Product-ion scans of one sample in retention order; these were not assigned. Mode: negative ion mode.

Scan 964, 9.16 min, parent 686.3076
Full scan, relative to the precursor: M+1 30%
<mz>126.905 281.249 312.292 405.275 476.270</mz>
<RelativeIntensity>60 100 69 23 22</RelativeIntensity>

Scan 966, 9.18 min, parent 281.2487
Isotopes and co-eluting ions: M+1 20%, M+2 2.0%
<mz>281.248 281.269</mz>
<RelativeIntensity>100 1</RelativeIntensity>

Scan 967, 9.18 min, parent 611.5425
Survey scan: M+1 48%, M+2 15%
<mz>281.249 282.252</mz>
<RelativeIntensity>100 18</RelativeIntensity>

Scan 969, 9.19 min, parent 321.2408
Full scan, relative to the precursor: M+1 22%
<mz>281.249</mz>
<RelativeIntensity>100</RelativeIntensity>

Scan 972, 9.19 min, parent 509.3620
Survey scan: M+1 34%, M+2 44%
<mz>126.904 229.109 281.250</mz>
<RelativeIntensity>100 31 58</RelativeIntensity>

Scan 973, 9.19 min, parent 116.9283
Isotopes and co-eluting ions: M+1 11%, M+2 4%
<mz>100.926 116.928</mz>
<RelativeIntensity>69 100</RelativeIntensity>

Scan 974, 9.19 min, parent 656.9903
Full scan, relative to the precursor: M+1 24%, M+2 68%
<mz>126.905</mz>
<RelativeIntensity>100</RelativeIntensity>

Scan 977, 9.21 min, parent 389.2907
<mz>155.016</mz>
<RelativeIntensity>100</RelativeIntensity>

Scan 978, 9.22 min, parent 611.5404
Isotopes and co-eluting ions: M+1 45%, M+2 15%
<mz>281.249 282.252</mz>
<RelativeIntensity>100 16</RelativeIntensity>

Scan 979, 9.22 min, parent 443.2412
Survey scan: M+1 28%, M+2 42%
<mz>238.858 281.248 282.250 366.165 407.269</mz>
<RelativeIntensity>10 100 46 11 10</RelativeIntensity>

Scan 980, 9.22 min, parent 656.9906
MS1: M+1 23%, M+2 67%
<mz>126.905</mz>
<RelativeIntensity>100</RelativeIntensity>

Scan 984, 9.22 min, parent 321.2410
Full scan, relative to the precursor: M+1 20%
<mz>281.246</mz>
<RelativeIntensity>100</RelativeIntensity>

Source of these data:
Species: Asparagopsis taxiformis
Mass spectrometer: Bruker timsTOF
Time: Winter
Sampling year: 2021
Material: gametophyte thalli
Run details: site: Bat galim
Data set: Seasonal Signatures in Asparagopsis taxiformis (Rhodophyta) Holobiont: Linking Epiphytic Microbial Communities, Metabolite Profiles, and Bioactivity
